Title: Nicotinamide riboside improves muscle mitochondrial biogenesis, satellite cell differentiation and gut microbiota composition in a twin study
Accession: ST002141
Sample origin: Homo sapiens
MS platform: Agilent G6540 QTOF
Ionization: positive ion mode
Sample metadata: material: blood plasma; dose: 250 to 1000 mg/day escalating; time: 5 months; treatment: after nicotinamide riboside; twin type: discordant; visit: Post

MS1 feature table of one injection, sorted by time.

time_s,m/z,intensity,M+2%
200,445.292,1.1e3,-
200,489.317,1.1e3,-
200,462.769,9.9e2,-
200,1173.439,8.6e2,78
200,1467.303,6.5e2,-
200,1341.359,6.1e2,-
200,1342.862,5.1e2,-
200,1132.957,4.3e2,-
200,627.694,4.0e2,-
200,1382.341,1.5e3,-
200,1005.517,7.8e2,-
200,635.412,7.0e2,-
200,1593.240,5.6e2,-
200,1426.827,4.8e2,-
200,1512.287,4.1e2,-
201,712.651,2.4e3,-
201,374.808,2.4e3,-
201,503.334,1.8e3,-
201,547.360,1.6e3,-
201,401.265,1.2e3,-
201,294.846,1.1e3,-
201,533.347,1.0e3,-
201,1299.381,8.3e2,-
201,577.371,7.4e2,-
201,543.734,4.9e2,-
201,277.106,4.4e2,-
201,518.354,3.9e2,-
201,1555.262,3.8e2,-
202,459.309,2.1e3,-
202,882.573,1.1e3,-
202,561.376,7.2e2,-
202,605.398,6.3e2,-
202,1425.328,6.0e2,-
202,1300.877,5.2e2,-
202,1509.271,4.4e2,-
202,1004.517,4.2e2,-
202,711.655,4.1e2,-
202,490.324,4.1e2,-
202,1471.315,4.0e2,-
202,80.993,1.7e3,-
203,371.256,1.7e3,-
203,385.272,1.5e3,-
203,784.582,7.9e2,-
203,198.072,6.6e2,-
204,156.042,1.9e3,-
204,672.528,4.9e2,-
205,260.761,2.2e3,-
205,861.571,1.6e3,-
205,859.574,1.5e3,-
205,880.500,1.4e3,-
205,836.647,1.4e3,-
205,901.431,1.3e3,-
205,882.500,1.2e3,-
205,878.508,1.2e3,-
205,966.219,1.2e3,-
205,922.359,9.5e2,-
205,903.426,9.5e2,-
205,863.566,9.0e2,-
205,784.280,8.6e2,-
205,143.118,8.1e2,-
205,1231.870,7.8e2,-
205,920.365,7.3e2,-
205,308.293,6.9e2,-
205,905.424,6.7e2,-
205,968.211,6.2e2,-
205,983.154,5.6e2,-
205,237.234,4.6e2,-
205,363.308,4.3e2,-
205,453.395,4.0e2,-
205,1008.077,2.3e3,-
205,1010.073,1.9e3,-
205,166.087,1.7e3,-
205,838.643,1.7e3,-
205,1004.080,1.7e3,-
205,817.717,1.4e3,-
205,1012.069,1.3e3,-
205,857.574,1.3e3,-
205,55.989,1.2e3,-
205,840.640,1.1e3,-
205,815.717,1.1e3,-
205,985.150,1.1e3,-
205,987.149,1.0e3,-
205,782.283,9.5e2,-
205,989.144,9.5e2,-
205,712.341,9.4e2,-
205,943.290,9.3e2,-
205,959.963,8.9e2,-
205,1014.069,8.6e2,-
205,884.497,8.5e2,-
205,786.276,8.1e2,-
205,834.645,8.0e2,-
205,796.787,7.8e2,-
205,926.351,7.5e2,-
205,540.452,7.1e2,-
205,798.783,6.8e2,-
205,203.065,6.5e2,-
205,227.177,6.2e2,-
205,962.219,6.0e2,-
205,860.213,5.0e2,-
205,991.147,4.9e2,-
205,615.483,4.9e2,-
205,780.286,4.2e2,-
205,409.369,4.1e2,-
206,334.693,2.3e3,-
206,410.623,2.2e3,-
206,484.556,1.9e3,-
206,560.486,1.8e3,-
206,486.553,1.6e3,-
206,116.891,1.4e3,-
206,412.621,1.1e3,-
206,488.550,1.1e3,-
206,558.487,1.1e3,-
206,562.483,1.1e3,-
206,708.352,1.0e3,-
206,710.348,9.9e2,-
206,636.415,9.8e2,-
206,634.417,9.8e2,-
206,288.293,9.5e2,-
206,663.456,9.4e2,-
206,964.216,9.2e2,-
206,340.686,9.1e2,-
206,408.626,8.6e2,-
206,439.385,8.5e2,-
206,638.411,6.6e2,-
206,706.354,6.4e2,-
206,191.056,6.4e2,-
206,414.617,6.1e2,-
206,91.967,6.1e2,-
206,266.754,5.9e2,-
206,970.211,5.5e2,-
206,928.349,4.8e2,-
206,758.566,4.3e2,-
207,188.826,2.3e3,-
207,338.688,2.3e3,-
207,158.068,1.7e3,-
207,632.421,6.2e2,-
207,924.014,4.6e2,-
207,381.340,4.5e2,-
207,378.326,4.3e2,-
207,225.033,1.0e3,-
207,482.558,7.2e2,-
208,490.549,7.1e2,-
210,71.037,7.6e2,-
212,346.131,6.3e2,-
212,145.098,5.3e2,-
212,712.345,4.9e2,-
212,959.965,3.8e2,-
213,336.322,1.6e3,-
213,366.373,1.1e3,-
213,276.198,9.7e2,-
213,260.043,6.8e2,-
213,1010.071,6.6e2,-
213,594.161,6.3e2,-
213,184.046,5.7e2,-
213,564.479,5.6e2,-
213,524.375,5.5e2,-
213,187.072,4.8e2,-
213,217.002,4.7e2,-
213,195.185,4.2e2,-
213,186.829,2.3e3,-
213,264.756,1.8e3,-
213,116.891,1.7e3,-
213,364.344,8.9e2,-
213,190.823,6.9e2,-
213,1006.077,5.4e2,-
213,694.372,5.3e2,-
213,182.080,4.8e2,-
213,968.213,4.6e2,-
213,498.403,4.2e2,-
213,768.306,4.1e2,-
213,219.067,3.9e2,-
213,155.117,3.8e2,-
214,285.006,2.0e3,-
214,496.340,1.4e3,-
214,189.058,1.1e3,-
214,320.963,8.5e2,-
214,1008.076,8.1e2,-
214,544.512,6.2e2,-
214,297.244,6.0e2,-
214,996.093,5.8e2,-
214,227.157,5.5e2,-
214,1012.069,5.4e2,-
215,283.008,2.0e3,-
215,322.962,7.6e2,-
215,408.180,7.6e2,-
215,547.400,6.7e2,-
215,282.279,6.2e2,-
215,81.988,6.0e2,-
215,615.090,5.4e2,-
215,601.472,5.4e2,-
215,338.144,5.3e2,-
215,243.134,5.3e2,-
215,1004.080,5.1e2,-
215,435.179,5.1e2,-
215,290.103,5.0e2,-
215,258.100,4.5e2,-
215,620.440,4.0e2,-
215,974.131,3.9e2,-
215,470.579,9.3e2,-
215,364.144,8.7e2,-
